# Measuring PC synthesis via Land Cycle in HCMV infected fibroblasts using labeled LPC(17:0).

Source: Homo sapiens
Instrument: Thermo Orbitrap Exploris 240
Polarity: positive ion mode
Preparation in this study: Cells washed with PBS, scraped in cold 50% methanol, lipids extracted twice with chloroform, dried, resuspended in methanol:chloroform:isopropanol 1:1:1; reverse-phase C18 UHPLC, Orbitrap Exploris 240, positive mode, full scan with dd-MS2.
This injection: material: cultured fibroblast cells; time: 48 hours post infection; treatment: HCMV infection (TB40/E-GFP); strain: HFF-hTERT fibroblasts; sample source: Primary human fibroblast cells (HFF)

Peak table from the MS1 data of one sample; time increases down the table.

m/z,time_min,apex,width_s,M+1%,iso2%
796.5463,6.00,8.3e4,11,55,-
1223.6816,6.00,8.1e4,6,-,-
1198.1861,6.00,7.9e4,3,-,-
760.6094,6.00,7.1e4,5,-,-
1265.6713,6.00,6.3e4,3,-,-
566.9604,6.00,5.7e4,4,-,-
650.5355,6.00,5.5e4,5,-,-
1197.6835,6.01,6.2e5,4,69,37
1191.6641,6.01,2.8e5,3,56,23
795.6669,6.01,2.8e5,5,54,20
599.3458,6.01,2.6e5,4,55,-
1201.6992,6.01,2.4e5,4,37,29
749.5520,6.01,2.3e5,14,-,-
1170.7490,6.01,1.6e5,3,70,-
466.2588,6.01,1.4e5,59,-,-
1187.1931,6.01,1.2e5,3,72,-
607.3281,6.01,1.2e5,5,-,-
610.3365,6.01,1.0e5,4,94,-
644.3303,6.01,9.5e4,3,-,-
1259.6558,6.01,9.4e4,4,73,-
758.5327,6.01,8.7e4,16,47,-
474.3788,6.01,8.0e4,11,-,-
1135.7096,6.01,5.9e4,4,107,-
606.4493,6.02,3.8e5,8,42,-
760.5492,6.02,1.9e5,11,50,-
1219.7104,6.02,1.2e5,4,64,-
613.1824,6.02,9.8e4,40,-,-
510.3893,6.02,9.2e4,4,-,-
469.2195,6.02,7.5e4,56,-,-
1254.8419,6.02,6.0e4,4,-,-
662.4751,6.02,5.9e4,8,-,-
540.4258,6.03,1.5e5,5,-,-
853.7089,6.04,6.4e5,5,45,14
772.5487,6.04,1.5e5,30,-,-
889.4993,6.04,1.4e5,7,-,-
1019.7718,6.04,1.2e5,4,-,-
751.5674,6.04,1.0e5,13,-,-
590.4327,6.04,9.5e4,13,-,-
752.5145,6.04,9.5e4,4,-,-
778.5244,6.04,7.0e4,6,-,-
884.5435,6.05,2.8e5,6,64,-
746.5335,6.05,1.8e5,16,54,-
996.6459,6.05,1.4e5,3,72,-
369.3362,6.05,1.0e5,5,-,-
1018.6284,6.05,7.8e4,4,-,-
465.3552,6.05,7.1e4,17,-,-
558.4215,6.05,6.0e4,4,-,-
698.6292,6.05,5.6e4,4,-,-
758.5700,6.05,5.4e4,6,-,-
650.4755,6.06,5.4e5,5,47,12
409.3288,6.06,2.8e5,4,-,-
383.2834,6.06,1.5e5,6,-,-
792.5737,6.06,1.2e5,9,-,-
405.2998,6.06,1.1e5,12,-,-
750.6003,6.06,1.0e5,5,-,-
770.5323,6.06,7.5e4,13,-,-
911.4805,6.06,7.1e4,6,56,-
488.3765,6.06,7.0e4,4,-,-
212.2010,6.06,6.5e4,10,-,-
544.4933,6.06,5.4e4,8,-,-
489.3129,6.07,3.1e5,16,45,-
673.5280,6.07,3.0e5,6,48,-
967.6328,6.07,2.2e5,4,59,-
975.7455,6.07,2.2e5,3,53,-
425.4465,6.07,2.1e5,4,-,-
962.6768,6.07,2.0e5,4,46,-
429.3726,6.07,1.6e5,4,-,-
397.4152,6.07,1.5e5,5,36,-
387.3472,6.07,1.5e5,4,-,-
720.5181,6.07,1.3e5,8,48,26
632.4650,6.07,9.3e4,8,52,-
708.4901,6.07,8.9e4,4,-,-
762.5284,6.07,7.8e4,12,-,-
710.5334,6.07,6.9e4,6,-,-
411.4307,6.07,6.4e4,4,-,-
254.2479,6.07,6.2e4,4,-,-
382.1709,6.07,6.0e4,11,-,-
617.4663,6.07,5.8e4,8,-,-
697.4660,6.07,5.8e4,3,-,-
341.2361,6.07,5.7e4,4,-,-
321.3152,6.08,6.1e5,5,25,-
911.7504,6.08,5.8e5,4,34,13
675.6762,6.08,5.4e5,4,51,18
303.3046,6.08,3.2e5,4,23,-
798.5629,6.08,2.1e5,9,42,-
459.2005,6.08,1.5e5,6,29,-
836.5435,6.08,1.3e5,6,45,-
323.2257,6.08,1.2e5,4,-,-
391.2135,6.08,1.1e5,6,-,-
890.5023,6.08,1.0e5,6,-,-
527.1880,6.08,9.7e4,5,-,-
268.2633,6.08,9.4e4,3,-,-
376.2977,6.08,8.7e4,4,-,-
593.5978,6.08,6.3e4,4,-,-
738.5280,6.08,6.3e4,6,-,-
867.5160,6.08,5.6e4,7,-,-
329.2428,6.09,1.2e5,6,-,-
1157.7399,6.09,1.1e5,5,-,-
385.3467,6.09,1.0e5,6,-,-
743.4831,6.09,1.0e5,5,-,-
718.5364,6.09,7.4e4,13,50,-
425.1741,6.09,6.7e4,37,-,-
721.4997,6.09,6.0e4,4,56,-
756.5161,6.09,6.0e4,13,77,-
751.6044,6.09,5.5e4,6,-,-
734.5332,6.10,1.9e5,6,39,-
616.4628,6.10,1.6e5,8,-,-
523.2993,6.10,9.4e4,4,-,-
878.7794,6.11,7.4e4,4,-,-
658.4808,6.11,6.4e4,6,-,-
425.3392,6.12,1.0e5,6,-,-
296.2948,6.12,7.2e4,7,-,-
258.2702,6.12,5.1e4,9,-,-
719.5698,6.13,3.9e5,5,35,12
579.4022,6.13,2.0e5,6,51,-
886.5568,6.13,1.0e5,14,52,-
790.5937,6.13,8.7e4,9,52,-
817.5473,6.13,8.3e4,4,-,-
426.3427,6.13,8.0e4,8,-,-
891.5143,6.13,6.8e4,4,-,-
901.6417,6.13,6.4e4,3,-,-
931.7195,6.14,3.6e5,3,66,-
425.3624,6.14,3.0e5,6,27,-
969.7921,6.14,2.3e5,4,61,-
1167.7354,6.14,1.9e5,3,43,-
674.5048,6.14,1.6e5,6,28,-
585.4839,6.14,1.5e5,5,34,-
1243.7531,6.14,1.2e5,4,65,-
1265.7334,6.14,8.0e4,4,81,-
953.7052,6.14,7.5e4,7,70,-
741.5520,6.14,7.0e4,6,-,-
616.5418,6.14,7.0e4,4,-,-
774.5645,6.16,5.2e5,23,47,-
506.4205,6.16,2.1e5,18,-,-
661.5280,6.16,1.9e5,5,43,-
541.4459,6.16,1.3e5,6,34,-
640.5510,6.16,1.0e5,4,-,-
1022.6618,6.16,1.0e5,5,61,-
1189.7179,6.16,9.2e4,4,83,-
485.3998,6.16,9.2e4,5,41,-
562.5671,6.16,7.4e4,3,-,-
1044.6443,6.16,7.3e4,5,-,-
812.5425,6.17,3.5e5,6,45,-
764.5444,6.17,2.0e5,8,45,-
791.4812,6.17,1.6e5,5,37,-
747.5149,6.17,1.5e5,6,40,21
631.4154,6.17,8.5e4,7,-,-
691.5385,6.17,8.1e4,5,-,-
311.2582,6.17,8.0e4,8,-,-
839.4815,6.17,6.8e4,6,-,-
421.3216,6.17,6.7e4,4,-,-
862.5585,6.17,5.2e4,16,-,-
769.4990,6.18,3.0e5,6,42,-
817.4990,6.18,2.1e5,5,49,-
497.3816,6.18,7.2e4,40,-,-
729.5067,6.18,5.2e4,8,-,-
1027.8349,6.19,1.0e5,5,50,-
514.4207,6.19,9.3e4,6,71,-
508.4722,6.19,7.6e4,6,-,-
834.5944,6.19,6.8e4,3,-,-
698.4736,6.19,6.0e4,9,-,-
874.5443,6.19,5.8e4,8,-,-
371.1013,6.20,1.4e5,5,30,-
442.3011,6.20,1.3e5,18,-,-
907.2602,6.20,6.7e4,13,-,-
887.6933,6.21,2.5e5,4,56,16
934.6403,6.21,1.2e5,5,57,-
355.0699,6.21,1.0e5,19,-,-
1010.6620,6.21,8.1e4,4,71,-
751.5681,6.22,1.9e5,12,-,-
664.4914,6.23,4.6e5,6,37,9
1244.7840,6.23,3.5e5,4,73,34
800.5798,6.23,2.7e5,26,-,-
1293.7468,6.23,1.2e5,4,51,-
566.4545,6.23,1.2e5,6,27,-
724.5488,6.23,8.5e4,5,-,-
1275.7362,6.23,7.4e4,4,73,-
273.0910,6.23,6.8e4,6,-,-
507.4238,6.23,6.7e4,25,-,-
670.3583,6.23,5.6e4,4,-,-
420.3191,6.24,3.6e5,18,-,-
679.5986,6.24,1.2e5,7,51,-
851.2520,6.24,9.9e4,4,80,57
385.2740,6.25,1.6e5,4,25,-
736.5492,6.25,1.3e5,6,42,-
933.4839,6.25,1.1e5,5,43,-
721.5860,6.25,1.1e5,5,40,-
850.2516,6.25,1.0e5,4,-,-
859.4812,6.25,7.0e4,6,68,-
1384.8313,6.25,6.3e4,3,89,-
1406.8139,6.25,6.2e4,3,-,-
688.4916,6.25,6.1e4,7,-,-
441.2976,6.26,4.3e5,22,-,-
865.4965,6.26,3.8e5,7,46,-
821.5330,6.26,3.4e5,7,54,-
831.4992,6.26,2.7e5,6,44,-
826.5441,6.26,2.0e5,6,53,-
717.5542,6.26,2.0e5,7,51,-
809.5176,6.26,1.5e5,5,41,-
922.6530,6.26,9.2e4,5,-,-
425.4102,6.26,8.0e4,4,-,-
853.4817,6.26,7.5e4,6,72,-
721.6454,6.27,3.7e5,9,48,-
804.6115,6.27,3.0e5,14,56,15
549.4877,6.27,2.1e5,6,38,-
592.4702,6.27,8.9e4,11,59,-
687.5434,6.27,5.8e4,6,-,-
226.2530,6.27,5.7e4,4,-,-
843.6669,6.28,2.6e5,5,63,26
795.5151,6.28,2.4e5,8,-,-
722.5331,6.28,1.4e5,12,-,-
492.4269,6.28,5.7e4,7,-,-
337.2737,6.28,5.6e4,8,-,-
750.5646,6.29,4.5e5,13,-,-
1040.6725,6.29,4.1e5,4,59,18
790.5599,6.29,3.1e5,10,-,-
1062.6546,6.29,2.6e5,4,57,18
566.4182,6.29,9.2e4,5,-,-
752.5727,6.29,6.0e4,18,-,-
507.3655,6.30,3.3e5,14,-,-
1203.7331,6.30,2.9e5,4,77,28
803.5224,6.30,1.4e5,9,42,-
817.5782,6.30,5.8e4,6,-,-
268.2999,6.30,5.4e4,16,-,-
1181.7513,6.31,4.8e5,4,66,28
521.4394,6.31,2.8e5,20,-,-
773.5299,6.31,1.0e5,7,63,-
788.5797,6.31,8.9e4,22,-,-
660.4935,6.31,7.8e4,10,51,-
745.4990,6.31,7.0e4,5,-,-
648.4963,6.31,6.0e4,6,-,-
636.4962,6.31,5.6e4,7,-,-
783.5148,6.33,1.0e5,5,54,-
425.3390,6.33,6.6e4,4,-,-
524.4050,6.33,6.5e4,4,-,-
947.4847,6.33,5.2e4,4,-,-
857.5151,6.34,5.9e5,7,45,-
905.5156,6.34,2.8e5,4,55,-
879.4970,6.34,2.4e5,6,49,-
765.5126,6.34,1.5e5,6,47,-
814.5593,6.34,1.3e5,11,60,-
796.5179,6.34,1.0e5,8,-,-
778.5590,6.34,7.9e4,8,71,-
833.5040,6.34,5.6e4,8,-,-
873.4825,6.34,5.4e4,3,-,-
575.5034,6.36,5.0e5,7,37,7
900.5598,6.36,4.4e5,4,60,-
799.6406,6.36,3.5e5,3,56,25
608.4653,6.36,3.2e5,6,33,-
835.5333,6.36,3.1e5,7,53,17
840.5717,6.36,3.0e5,13,57,16
760.5849,6.36,1.9e5,14,46,-
845.5242,6.36,1.9e5,10,42,-
791.5635,6.36,1.6e5,9,-,-
801.5832,6.36,1.5e5,23,-,-
1229.7740,6.36,1.4e5,4,60,-
927.4984,6.36,1.1e5,6,-,-
865.5775,6.36,9.6e4,6,-,-
705.5540,6.36,7.9e4,6,-,-
867.5099,6.36,7.8e4,6,-,-
440.3583,6.36,7.7e4,23,-,-
522.4425,6.36,5.8e4,12,-,-
1246.7979,6.36,5.4e4,3,-,-
572.4886,6.37,2.0e5,14,40,-
381.1674,6.37,1.9e5,84,-,-
623.5034,6.37,1.3e5,4,-,-
544.4569,6.37,1.0e5,9,-,-
936.6539,6.37,8.6e4,4,-,-
786.5642,6.37,7.7e4,28,55,-
755.5221,6.37,5.4e4,7,-,-
859.5329,6.38,4.7e5,4,45,-
599.5034,6.38,4.1e5,5,37,-
1006.6673,6.38,1.2e5,5,74,-
864.5751,6.38,1.1e5,8,-,-
582.2070,6.38,7.9e4,4,-,-
789.5833,6.38,5.5e4,5,-,-
1090.6677,6.39,3.2e5,4,68,-
1041.7055,6.39,2.5e5,4,42,-
903.4972,6.39,2.4e5,4,56,-
1072.6577,6.39,1.9e5,4,58,-
1114.6466,6.39,1.4e5,4,71,-
960.6533,6.39,1.1e5,4,56,-
971.4845,6.39,1.0e5,4,-,-
508.3689,6.39,9.7e4,14,-,-
869.5287,6.39,8.9e4,7,-,-
1125.7992,6.39,8.6e4,4,-,-
672.5409,6.39,8.3e4,3,-,-
759.4964,6.39,8.2e4,6,-,-
1104.6195,6.39,8.1e4,3,-,-
1068.6853,6.39,6.8e4,3,-,-
850.6518,6.39,6.8e4,5,-,-
694.5217,6.39,6.6e4,3,-,-
735.5734,6.39,6.5e4,6,-,-
1131.6373,6.39,5.6e4,3,-,-
749.5294,6.40,3.8e5,5,41,14
691.5102,6.40,3.5e5,11,-,-
341.2686,6.40,2.6e5,14,30,-
313.2737,6.40,2.3e5,6,25,-
1108.6299,6.40,1.2e5,5,67,-
373.3678,6.40,6.5e4,3,-,-
771.5143,6.41,6.7e5,5,51,-
766.5596,6.41,5.9e5,4,38,12
793.4975,6.41,2.1e5,5,-,-
395.3496,6.41,1.3e5,4,-,-
731.5217,6.41,1.2e5,4,58,-
502.3933,6.41,9.7e4,4,-,-
822.5637,6.41,6.9e4,17,-,-
720.5530,6.41,6.2e4,13,-,-
634.4805,6.42,3.6e5,8,42,-
1003.7771,6.42,1.5e5,3,41,-
724.4889,6.42,1.1e5,7,-,-
626.2343,6.42,1.0e5,28,-,-
586.4524,6.42,9.4e4,22,-,-
563.5032,6.42,7.3e4,11,-,-
594.1609,6.42,6.3e4,8,-,-
861.4848,6.42,6.0e4,3,-,-
712.4890,6.42,5.3e4,11,-,-
738.5645,6.43,2.8e5,7,43,-
878.6192,6.43,1.8e5,4,73,-
649.5192,6.43,1.0e5,5,-,-
492.4267,6.43,9.3e4,12,-,-
517.4466,6.43,8.5e4,39,-,-
953.5126,6.43,8.5e4,5,72,-
785.4672,6.43,7.3e4,11,-,-
312.3263,6.43,5.8e4,5,-,-
340.3574,6.44,6.5e5,8,23,-
926.5752,6.44,5.2e5,5,60,-
752.5222,6.44,4.6e5,7,-,-
768.4761,6.44,2.8e5,6,40,-
433.3311,6.44,2.1e5,12,26,-
816.5747,6.44,1.6e5,11,-,-
900.6019,6.44,1.4e5,4,-,-
662.5121,6.44,1.0e5,10,50,-
604.5410,6.44,1.0e5,4,-,-
636.4596,6.44,8.5e4,3,-,-
762.4588,6.44,6.1e4,8,-,-
369.3518,6.44,5.6e4,3,-,-
755.6147,6.45,2.6e5,4,44,-
986.6688,6.45,1.8e5,5,53,-
785.5116,6.45,8.6e4,10,-,-
538.1628,6.45,6.7e4,12,-,-
419.2429,6.45,5.9e4,57,-,-
929.5125,6.46,6.7e5,4,48,-
791.5293,6.46,1.3e5,5,-,-
806.5544,6.46,1.3e5,9,-,-
923.4978,6.46,1.2e5,7,-,-
455.3134,6.46,7.2e4,12,-,-
569.3664,6.46,6.8e4,19,-,-
534.4517,6.47,1.4e5,12,40,-
997.4998,6.47,1.3e5,6,47,-
817.5779,6.47,9.5e4,11,-,-
448.2694,6.47,8.3e4,24,-,-
991.4834,6.47,8.2e4,6,-,-
421.3653,6.47,8.1e4,3,-,-
823.5275,6.47,7.7e4,6,-,-
736.5838,6.47,7.7e4,9,-,-
736.5494,6.47,7.2e4,6,-,-
787.6049,6.47,6.9e4,13,-,-
402.1184,6.47,5.9e4,9,-,-
734.4966,6.48,2.7e5,14,60,-
708.5545,6.48,2.4e5,6,38,-
824.5797,6.48,1.3e5,23,-,-
273.0910,6.48,1.3e5,4,-,-
782.5343,6.48,6.9e4,7,-,-
819.5124,6.49,6.6e5,5,43,-
757.5379,6.49,3.4e5,9,-,-
640.5873,6.49,2.5e5,6,41,-
959.7498,6.49,2.4e5,4,72,-
887.4996,6.49,1.7e5,8,51,-
437.3602,6.49,1.4e5,4,-,-
881.4821,6.49,1.2e5,8,-,-
397.3678,6.49,6.2e4,3,-,-
876.6685,6.50,2.1e5,6,61,-
813.4962,6.50,1.4e5,4,-,-
700.2538,6.50,1.1e5,46,-,-
668.4645,6.50,8.4e4,4,-,-
759.5429,6.50,7.4e4,3,-,-
399.1779,6.51,5.2e5,104,-,-
699.5408,6.51,2.1e5,6,61,-
866.5745,6.51,1.9e5,6,-,-
871.5301,6.51,1.5e5,6,-,-
467.4934,6.51,8.4e4,4,-,-
747.6006,6.51,5.5e4,4,-,-
366.3731,6.52,6.1e5,6,29,-
802.5954,6.52,5.8e5,9,46,-
662.4762,6.52,3.4e5,6,44,-
1048.6750,6.52,3.3e5,4,63,-
610.5765,6.52,2.4e5,5,-,-
489.2247,6.52,2.0e5,67,-,-
679.5632,6.52,1.7e5,3,-,-
551.5035,6.52,1.5e5,4,50,-
589.5189,6.52,1.4e5,7,-,-
842.5890,6.52,1.0e5,8,-,-
650.5120,6.52,7.0e4,6,-,-
1043.7195,6.52,6.8e4,3,-,-
1026.6932,6.53,5.2e5,4,52,18
794.4923,6.53,3.8e5,8,45,-
502.3527,6.53,2.1e5,27,34,-
828.5604,6.53,1.9e5,3,37,-
933.5475,6.53,1.9e5,5,-,-
